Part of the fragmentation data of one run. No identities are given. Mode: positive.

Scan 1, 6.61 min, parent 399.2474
178.0953	98
275.2236	126
276.1928	144
304.2262	104
315.1883	92
362.2090	104
362.2373	96
371.2118	112
384.2860	120
399.2479	999

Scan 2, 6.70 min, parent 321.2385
147.1237	54
149.0954	59
179.1783	48
204.1061	63
277.9117	53
300.9320	46
304.2523	64
304.9366	65
319.2234	174
321.2392	999

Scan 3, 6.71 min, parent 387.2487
121.0273	77
148.0837	83
165.1060	74
221.1357	86
287.1752	77
300.8906	80
321.2393	179
385.2354	177
385.2876	169
387.2467	999

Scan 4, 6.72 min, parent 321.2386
139.1145	22
151.0337	35
161.1003	21
162.9037	21
199.1463	22
207.0941	23
303.2326	40
319.1810	29
319.2211	135
321.2404	999

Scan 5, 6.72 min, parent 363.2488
135.0760	67
177.1232	58
185.1335	60
215.1332	61
237.0453	65
273.1345	56
277.0165	67
287.3235	59
361.2335	94
363.2492	999

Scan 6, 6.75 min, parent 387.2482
107.0875	55
135.0875	81
166.0612	53
223.0606	60
233.1178	49
305.9904	50
385.1568	49
385.2370	151
385.2920	90
387.2498	999

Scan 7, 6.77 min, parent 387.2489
176.0795	71
207.0907	64
213.1259	72
242.9275	61
247.1241	79
300.2755	87
325.2334	60
333.1682	76
385.2371	139
387.2498	999

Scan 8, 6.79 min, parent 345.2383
109.1008	21
187.1208	21
189.1328	21
210.9930	21
244.7584	19
270.3129	23
283.1582	42
326.7178	24
343.2231	250
345.2397	999

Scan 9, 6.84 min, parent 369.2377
163.1809	65
182.1157	59
189.1196	61
256.0762	65
256.1354	59
258.2823	85
270.3156	106
325.1769	76
353.1572	60
369.2409	999

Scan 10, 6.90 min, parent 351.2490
164.9498	56
174.0626	55
249.1373	54
287.0938	55
295.3438	54
305.2178	147
317.2488	56
334.2536	58
349.1755	999
351.2517	120

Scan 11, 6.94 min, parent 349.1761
235.1330	238
270.3116	63
277.2118	55
305.2106	177
311.2361	69
334.2695	46
347.1817	51
347.2217	63
347.2582	46
349.1776	999

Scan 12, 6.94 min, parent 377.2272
203.0978	52
229.0996	56
235.2101	54
240.0609	51
246.1400	63
279.2269	58
318.9119	53
320.9339	72
375.2150	147
377.2296	999

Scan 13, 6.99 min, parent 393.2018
101.0576	82
151.0825	101
160.0255	94
168.0419	84
269.9169	85
283.0982	85
309.1598	82
374.7325	84
391.2587	92
393.2038	999

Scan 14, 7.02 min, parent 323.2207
137.0594	250
145.1050	69
163.1075	79
249.1796	87
277.1790	999
278.1818	167
287.2354	112
306.2524	85
321.1237	69
321.2386	699

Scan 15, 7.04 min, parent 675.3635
126.1602	83
330.2457	82
345.2356	86
349.1771	999
350.1805	606
351.1825	96
365.1543	85
378.2308	104
540.7834	77
585.3537	80

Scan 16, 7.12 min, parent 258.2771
111.0430	78
133.1033	78
137.1288	78
189.1643	132
192.1038	78
207.1716	134
225.0749	81
236.9475	121
252.9426	140
258.2772	999

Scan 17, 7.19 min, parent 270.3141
131.0920	65
151.0749	67
156.1091	59
158.9544	59
200.1018	83
220.1240	59
228.1150	76
241.0574	62
250.1620	59
270.3157	999

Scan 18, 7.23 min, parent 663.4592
147.1162	70
171.1286	67
333.2400	67
345.2063	212
345.2384	999
346.2394	109
362.1861	64
369.2329	64
567.1792	76
663.4628	427

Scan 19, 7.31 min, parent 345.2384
141.0684	35
199.1520	28
209.1334	28
249.1880	35
263.1803	30
267.1922	48
281.1963	40
327.2325	55
343.2263	45
345.2405	999

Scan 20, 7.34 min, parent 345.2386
188.1736	15
220.1099	15
267.1872	22
273.1214	20
297.1792	16
307.2697	17
329.2440	17
330.2428	18
343.2238	71
345.2401	999

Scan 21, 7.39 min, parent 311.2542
74.9113	56
137.1401	63
153.1653	82
175.1408	65
175.9530	72
201.8656	62
232.9292	58
291.2571	60
309.1309	124
311.2553	999

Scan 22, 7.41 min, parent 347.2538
159.0798	45
188.1156	44
229.1180	45
233.1523	41
261.1854	51
299.6721	47
300.2064	41
327.2355	51
345.2411	239
347.2535	999

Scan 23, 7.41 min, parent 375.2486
136.0558	70
149.0244	69
165.0875	62
214.9369	60
229.1954	60
257.1227	62
314.2118	58
372.2928	71
373.1420	59
375.2498	999

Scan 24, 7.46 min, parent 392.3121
178.0794	83
178.1210	77
220.1654	136
221.1743	515
250.1789	316
291.2092	77
374.3014	237
375.3072	118
390.3309	80
392.3103	999

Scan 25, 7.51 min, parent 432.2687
98.0586	92
154.0946	83
176.0642	91
226.9503	118
279.1928	253
323.2505	110
379.2914	80
429.2625	110
430.3781	110
432.2707	999

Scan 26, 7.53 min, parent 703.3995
376.1410	97
377.1599	123
391.1764	120
415.1633	91
503.2668	87
575.2849	92
581.3107	111
615.3083	121
701.3888	161
703.4019	999

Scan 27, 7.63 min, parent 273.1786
103.0765	111
111.1226	113
175.1568	89
211.2010	76
230.2180	390
231.0348	72
231.2218	194
248.2398	157
271.3151	92
273.1792	999

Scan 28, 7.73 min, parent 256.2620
59.0431	37
93.0726	33
102.0907	36
121.1029	38
150.8404	34
160.1741	39
189.1658	32
214.9200	36
222.0777	41
256.2626	999

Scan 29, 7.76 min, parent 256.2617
83.1122	16
172.0779	17
178.9917	19
191.1745	16
199.0282	21
213.9203	18
214.9287	16
240.2706	16
241.0528	17
256.2633	999

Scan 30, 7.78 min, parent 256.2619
133.8296	49
137.0972	56
146.0680	55
154.9998	49
161.1352	53
211.1435	54
214.0105	51
219.2040	47
254.1034	48
256.2623	999

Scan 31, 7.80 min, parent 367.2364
129.0516	130
162.1246	93
242.2088	90
258.1264	99
271.0954	97
287.3137	117
301.1777	147
350.2689	92
365.2737	92
367.2380	999

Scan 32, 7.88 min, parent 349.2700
148.1070	49
232.8310	56
293.1812	58
296.2666	51
307.2609	51
309.1451	58
327.1622	88
329.1607	49
347.2552	192
349.2682	999

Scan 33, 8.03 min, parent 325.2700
261.2523	66
275.0857	69
277.1759	78
283.1323	105
294.2920	77
304.8883	133
317.2229	72
323.1916	87
323.2508	159
325.2725	999

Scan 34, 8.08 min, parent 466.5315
137.1333	83
153.0954	96
242.2807	87
262.9326	98
301.7266	130
373.2202	87
410.2068	96
420.7628	110
464.3279	92
466.5327	999

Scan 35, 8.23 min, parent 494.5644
171.0822	82
225.0390	78
242.2834	74
251.1270	68
281.0794	80
381.0394	85
397.2263	80
429.1410	82
469.3163	66
494.5681	999

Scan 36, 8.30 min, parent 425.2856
141.9596	69
220.9426	77
288.9210	99
310.9077	74
314.0778	68
347.8644	69
378.8539	81
423.2883	72
423.7635	78
425.2857	999

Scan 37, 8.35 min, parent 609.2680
485.2300	104
515.2522	79
521.2512	96
549.2499	103
551.2544	87
559.2352	104
591.2510	87
592.2531	135
607.2536	85
609.2695	999

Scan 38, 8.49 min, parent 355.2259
212.1976	56
269.8745	71
288.9211	145
289.1447	75
313.7508	57
331.2990	71
333.2005	57
353.1318	62
353.2928	84
355.2281	999

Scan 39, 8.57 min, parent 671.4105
251.0844	153
277.1090	197
351.1470	159
403.2023	163
501.2406	149
543.2899	153
583.3210	547
584.3295	441
669.3915	415
671.4085	999

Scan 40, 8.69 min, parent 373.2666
204.1682	90
254.0238	72
261.1470	83
277.1450	100
285.1005	63
295.1860	74
303.1589	83
334.2652	70
371.1496	62
373.2691	999

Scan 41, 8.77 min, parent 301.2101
138.1349	68
239.2327	170
240.2361	86
257.2464	152
258.2496	186
259.2641	68
275.2613	83
276.2536	109
282.7200	70
301.2093	999

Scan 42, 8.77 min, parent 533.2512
279.2253	158
331.2100	111
476.2543	105
500.2253	151
506.2248	107
506.2640	124
515.2443	408
516.2433	240
517.2608	102
533.2546	999

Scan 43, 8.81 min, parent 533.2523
257.2430	170
285.2272	144
295.1929	173
307.1096	144
413.8444	149
422.8686	132
485.2219	121
515.2424	199
531.2704	144
533.2560	999

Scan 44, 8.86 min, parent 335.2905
131.1105	56
176.1353	62
230.1038	65
242.2460	61
276.2251	62
313.2015	61
331.2222	67
333.2075	76
333.3341	69
335.2925	999

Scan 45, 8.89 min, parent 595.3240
421.2440	113
461.2555	82
479.2449	63
494.3049	78
506.2285	84
522.3093	103
533.2524	171
567.3040	136
593.2770	806
595.3265	999

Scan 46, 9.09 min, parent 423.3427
216.9314	60
220.9327	74
288.9250	67
315.2785	50
335.1821	47
357.1619	35
357.2221	33
368.2222	37
421.3663	35
423.3422	999

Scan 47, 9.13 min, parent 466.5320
186.0986	22
213.1756	19
280.9121	26
287.0466	19
307.8137	19
368.0927	28
369.2430	19
414.7660	19
425.3021	20
466.5334	999

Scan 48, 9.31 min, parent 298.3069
211.1150	41
256.2636	999
257.2668	173
259.2698	44
298.3096	163

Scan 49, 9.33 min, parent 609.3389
294.9336	53
308.9149	60
335.1324	53
404.9308	79
507.2647	57
522.2922	72
562.4593	54
580.2907	90
581.3006	99
609.3394	999

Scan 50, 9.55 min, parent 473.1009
116.0520	59
172.1149	193
286.0330	54
471.1062	999
473.1026	752

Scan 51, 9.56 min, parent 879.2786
128.1429	59
172.1136	156
226.9528	76
286.0376	61
471.1039	999
472.1057	218
473.1010	410
474.1036	130
475.0980	127
877.4280	54

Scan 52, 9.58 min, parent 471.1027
116.0536	100
172.1140	237
173.1196	43
284.0266	24
286.0364	44
467.5374	31
468.3462	26
468.5388	72
469.5418	56
471.1049	999

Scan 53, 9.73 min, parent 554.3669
216.9271	82
226.9603	76
278.8689	76
283.3170	78
364.8823	88
499.8609	130
537.3388	84
539.5002	82
551.6242	82
554.3716	999

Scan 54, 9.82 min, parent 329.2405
189.1248	72
213.2020	72
225.1441	61
267.2716	59
285.2778	98
286.2816	89
286.3114	81
303.2981	73
305.2875	60
329.2426	999

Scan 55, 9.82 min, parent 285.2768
82.9273	666
137.8637	732
181.1525	783
243.8814	849
250.9219	600
268.3041	999

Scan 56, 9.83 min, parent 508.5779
242.2863	85
270.3194	85
298.1760	105
306.8979	90
307.2276	87
349.1963	90
413.7941	87
475.2895	85
506.6010	102
508.5794	999

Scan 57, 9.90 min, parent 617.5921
135.0507	87
140.9612	76
226.9631	89
273.1151	89
317.1732	80
320.2937	999
321.2968	375
391.8106	106
524.8527	100
529.3995	89

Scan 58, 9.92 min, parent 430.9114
135.0511	159
158.9624	187
226.9517	999
294.9342	95
300.8590	79
320.8585	124
413.4051	65
428.2254	80
428.3037	81
429.3041	117

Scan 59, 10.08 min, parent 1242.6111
158.9647	61
226.9459	158
620.2850	100
620.7614	61
621.3053	999
621.4658	74
622.3051	698
623.3174	192
643.2910	156
873.7231	91

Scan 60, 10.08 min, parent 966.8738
494.5658	999
495.2996	687
495.5248	59
495.5698	287
496.3018	182
496.5648	105
643.2942	55
644.2966	77
847.7856	57
966.8691	75

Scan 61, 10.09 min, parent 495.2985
226.9501	28
242.2861	7
492.4060	5
492.5441	7
493.3165	6
495.2992	999

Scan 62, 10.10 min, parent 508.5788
165.1003	68
240.8440	50
269.1352	50
306.9025	58
308.8853	58
410.4849	64
413.2606	53
464.7938	59
506.5718	53
508.5783	999

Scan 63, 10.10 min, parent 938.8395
226.9484	77
362.9185	72
430.9129	87
444.3331	54
466.5329	999
467.5344	438
467.8540	55
468.5380	150
511.2799	76
769.8676	71

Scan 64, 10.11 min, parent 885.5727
226.9509	126
410.4712	212
411.4703	125
413.2661	587
414.2648	135
494.5627	268
495.2969	999
495.5627	352
496.2996	339
496.6011	133

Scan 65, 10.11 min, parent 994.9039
174.8561	84
388.8478	95
430.9153	153
466.2207	84
520.5754	146
522.4909	93
522.5929	999
523.5981	663
524.6020	103
994.9125	103

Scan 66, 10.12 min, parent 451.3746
228.2268	17
280.1146	17
284.2906	18
334.8288	19
371.1642	18
413.2625	84
419.2477	18
449.2954	18
449.5124	18
451.3739	999

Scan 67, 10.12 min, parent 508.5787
166.0964	65
256.2932	62
306.9020	64
374.8660	54
453.7802	50
492.5418	54
493.5546	59
502.9903	50
506.5318	51
508.5792	999

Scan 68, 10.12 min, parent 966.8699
226.9487	100
288.9236	95
442.8781	69
451.3714	81
454.8493	77
494.5644	999
495.2971	208
495.5691	264
496.2939	78
496.5845	78

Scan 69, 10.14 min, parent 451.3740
171.0162	16
229.2432	17
235.0931	17
312.3372	14
332.1390	14
370.2214	14
404.3245	16
413.2624	40
445.4702	14
451.3730	999

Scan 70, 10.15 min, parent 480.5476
223.1369	52
226.9557	47
242.2894	54
276.9422	51
280.8986	42
440.1387	43
441.2584	46
441.3186	51
477.3680	45
480.5466	999

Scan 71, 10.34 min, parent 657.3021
158.9652	29
330.9164	32
366.8882	27
471.1012	28
496.5684	28
539.2448	39
541.2552	42
585.2869	59
586.3011	44
657.3054	999

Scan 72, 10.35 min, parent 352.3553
185.0039	55
208.2073	75
219.9243	59
226.9423	62
268.3080	84
284.1045	66
312.8743	58
314.1918	178
352.3563	999

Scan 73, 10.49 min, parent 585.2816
158.9615	115
301.1805	79
320.8627	69
379.9211	75
380.9032	75
450.8148	64
482.3842	73
509.3150	67
582.9109	72
585.2859	999

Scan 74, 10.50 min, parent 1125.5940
562.2921	64
563.3013	999
564.3033	334
565.3067	174
585.2821	46

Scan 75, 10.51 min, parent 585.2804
107.9662	63
135.0569	71
241.2826	91
244.9196	77
245.9392	65
322.8609	61
362.9165	60
424.4802	63
446.8840	80
585.2817	999

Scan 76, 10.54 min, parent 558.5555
252.8788	244
362.3472	249
435.2502	677
447.2148	433
448.2673	258
461.2274	746
507.2703	226
535.2601	253
535.3132	331
558.5532	999

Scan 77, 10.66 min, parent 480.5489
109.1005	39
242.2919	38
286.0181	39
360.8530	38
379.7837	44
414.3026	37
441.2977	50
448.8036	36
478.5340	52
480.5483	999

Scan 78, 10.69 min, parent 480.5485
242.2791	58
256.2995	57
439.1405	37
441.1163	33
441.2974	97
442.2946	61
453.2714	37
456.8463	37
476.7551	37
480.5494	999

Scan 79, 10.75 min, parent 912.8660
158.9671	197
198.9490	120
226.9484	361
268.9263	116
441.2966	122
494.5630	999
495.5657	531
496.5685	129
628.7296	122
825.7678	127

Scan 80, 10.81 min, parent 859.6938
207.1034	172
226.9523	211
320.8686	143
438.5079	381
439.5028	251
441.3002	999
442.3042	143
551.5029	155
573.3801	181
757.5957	160

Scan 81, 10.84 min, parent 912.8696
226.9530	248
242.9263	66
430.9105	66
494.5670	999
495.5736	228
496.5724	111
570.8627	59
646.8147	61
684.5392	61
747.4095	59

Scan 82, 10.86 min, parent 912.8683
226.9540	227
227.9524	134
362.9280	125
494.5636	999
495.5677	314
496.5787	211
500.5045	74
502.8806	72
522.5925	72
639.0542	77

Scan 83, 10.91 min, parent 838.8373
158.9636	242
226.9505	999
362.9249	300
430.9126	185
442.3145	105
498.8994	254
566.8850	461
634.8671	107
702.8649	259
770.8524	359

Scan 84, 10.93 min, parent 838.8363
226.9517	999
294.9383	127
305.1693	97
362.9256	174
566.8875	307
634.3486	103
634.8832	150
702.8669	394
703.8504	97
770.8453	99

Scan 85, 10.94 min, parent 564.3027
158.9631	454
184.8860	257
226.9528	864
294.9405	394
362.9241	999
430.9091	949
447.2202	225
535.2682	316
535.3029	288
564.3021	507

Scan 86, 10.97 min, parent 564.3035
158.9667	188
159.9660	262
226.9518	999
282.3114	190
294.9419	174
362.9265	865
430.9168	479
505.4127	138
535.2774	151
564.3041	551

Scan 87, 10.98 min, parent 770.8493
226.9502	999
362.9381	282
363.9467	93
426.9727	91
430.9151	269
487.3921	108
498.9046	371
566.8851	252
634.8815	197
767.5303	111

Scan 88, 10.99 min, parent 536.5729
191.1046	96
271.3265	96
336.9240	126
431.9308	124
435.2962	118
489.8383	102
521.5861	100
533.3214	203
534.5545	164
536.5793	999

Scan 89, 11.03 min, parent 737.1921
158.9617	192
226.9518	999
430.9175	392
470.7344	136
474.2025	152
488.7946	120
494.5592	145
539.2288	120
548.3022	125
735.4719	187

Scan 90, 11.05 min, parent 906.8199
158.9634	277
226.9501	999
362.9274	253
430.9117	397
494.5628	385
566.8868	215
634.8742	420
702.8589	203
770.8448	467
903.5617	187

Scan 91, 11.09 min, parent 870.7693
158.9643	246
226.9506	999
350.8011	98
362.9248	226
404.9437	108
430.9171	153
453.5456	106
498.8972	246
566.8912	110
594.2828	130

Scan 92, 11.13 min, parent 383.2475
217.0960	66
231.1144	75
259.1484	186
315.2105	75
316.2154	62
317.2094	121
342.2212	999
343.2243	133
344.2188	358
345.2195	71

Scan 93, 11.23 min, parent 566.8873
159.0037	265
162.8050	108
227.0041	999
235.1804	92
295.0140	287
363.0163	692
431.0123	269
544.9846	92
564.4368	197
564.7376	124

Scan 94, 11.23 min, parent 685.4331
121.1237	360
174.9875	376
225.1249	399
227.0055	999
295.0034	383
431.0188	455
448.0181	408
494.6993	424
617.5209	408
682.7715	424

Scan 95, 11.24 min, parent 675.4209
146.1516	999
159.0002	466
278.2063	380
352.9236	390
465.3244	399
482.5421	447
642.5769	399
656.8953	399
663.6092	476
672.5737	504

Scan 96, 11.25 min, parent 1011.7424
227.0046	990
269.0052	509
363.0136	999
494.6852	990
495.6792	613
499.0265	679
514.9861	566
567.0125	735
736.7032	830
756.6770	518

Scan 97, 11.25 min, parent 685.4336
145.1899	387
177.1615	495
201.0068	441
214.2042	558
227.0097	999
380.0046	450
531.5601	423
663.6320	396
668.6669	396
683.5552	405

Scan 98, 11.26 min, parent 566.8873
159.0005	412
216.1635	78
227.0053	999
295.0077	374
363.0115	590
364.0137	120
431.0178	350
434.3483	75
435.3721	80
564.4583	75

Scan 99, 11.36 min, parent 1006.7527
158.9648	757
226.9511	999
235.1387	363
239.2362	745
294.9387	394
362.9196	642
634.8692	406
732.6505	400
735.5288	436
736.5309	418

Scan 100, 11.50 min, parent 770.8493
158.9655	430
226.9508	999
362.9323	310
430.9160	299
473.0689	232
494.5683	152
498.9039	749
566.8939	521
634.8782	193
702.8770	142

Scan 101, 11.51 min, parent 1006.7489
200.9763	344
226.9528	999
362.9288	410
702.8697	311
719.8599	279
735.5349	950
736.5440	333
755.4971	311
756.5116	486
838.8437	300

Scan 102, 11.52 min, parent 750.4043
226.9495	70
495.5634	40
709.3796	999
710.3822	458
711.3807	524
712.3815	258
747.8463	47
750.3983	57

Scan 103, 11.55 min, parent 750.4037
709.3768	999
710.3796	422
711.3773	473
712.3791	204
750.4011	47

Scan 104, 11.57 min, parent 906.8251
226.9516	999
494.5647	200
537.2457	192
539.2642	170
566.2515	190
634.8785	151
702.8632	219
770.8525	177
903.5659	611
904.5641	392

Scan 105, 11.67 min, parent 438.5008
214.2530	47
226.2473	41
242.2828	59
286.8116	38
342.1105	37
345.8831	40
372.1624	37
415.4893	44
436.3129	44
438.5038	999

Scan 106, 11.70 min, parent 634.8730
64.8887	111
158.9628	484
226.9507	999
229.0127	100
263.1611	205
293.2003	131
301.2052	102
362.9264	283
430.9147	667
430.9771	96

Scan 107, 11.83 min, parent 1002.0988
190.0509	107
226.9521	150
362.9254	120
430.9101	129
452.5234	105
494.5066	129
494.5663	999
495.5670	449
496.5699	230
498.8996	170

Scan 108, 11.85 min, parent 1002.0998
226.9521	242
294.9400	105
313.2765	97
362.9232	129
404.7220	79
494.5614	999
495.5698	462
496.5638	95
508.3982	77
837.5585	92

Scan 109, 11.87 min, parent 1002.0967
226.9492	227
241.0171	79
313.2746	82
430.9163	85
494.5635	999
495.5709	355
496.5695	79
671.4942	80
997.6843	97
999.6895	153

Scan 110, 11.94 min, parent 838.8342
226.9508	999
227.9504	190
294.9326	115
362.9236	233
430.9161	160
498.8984	182
565.4114	126
566.8876	360
702.8569	403
702.9118	167

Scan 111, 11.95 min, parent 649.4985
138.0292	101
211.0619	136
212.0577	106
226.9492	116
319.2165	142
362.9262	186
407.2760	154
421.3004	114
647.4211	139
649.5000	999

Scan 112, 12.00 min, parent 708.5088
432.9227	152
439.2003	487
495.2696	999
496.2741	221
551.3314	406
552.3344	172
607.3933	156
608.3915	154
663.4557	810
664.4568	269

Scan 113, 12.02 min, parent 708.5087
439.2032	345
495.2677	999
496.2716	298
551.3309	488
552.3352	230
607.3942	174
663.4544	997
664.4607	398
665.4559	141
708.5150	777

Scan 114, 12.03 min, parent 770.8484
108.0799	602
145.1058	96
158.9650	451
226.9513	999
362.9257	229
430.9143	306
498.9027	415
499.8996	157
566.8893	227
634.8716	140

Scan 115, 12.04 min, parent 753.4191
94.0655	65
685.4363	999
686.4391	513
687.4415	80
709.3824	139
710.3810	144
711.3817	176
712.3828	94
753.4186	131

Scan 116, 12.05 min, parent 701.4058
158.9621	193
226.9503	506
362.9236	208
430.9114	463
431.9202	133
498.8981	181
566.8921	110
653.1443	125
685.4457	173
701.4118	999

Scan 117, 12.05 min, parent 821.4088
161.1082	159
161.1279	97
162.1206	94
430.9076	80
685.3694	87
685.4374	999
686.4380	701
687.4442	275
727.4678	97
821.4099	86

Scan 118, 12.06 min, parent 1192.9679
522.6096	108
528.5430	70
530.8314	76
684.3120	77
685.4349	999
686.4393	483
687.4468	189
693.6949	73
1011.7442	77
1192.9633	123

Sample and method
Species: Cyanobacteria
Mass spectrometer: maXis
Preparation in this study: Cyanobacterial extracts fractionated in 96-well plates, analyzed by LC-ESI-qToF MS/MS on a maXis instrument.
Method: LC-ESI-qToF MS/MS, maXis
Dataset: Cyanobacteria
Repository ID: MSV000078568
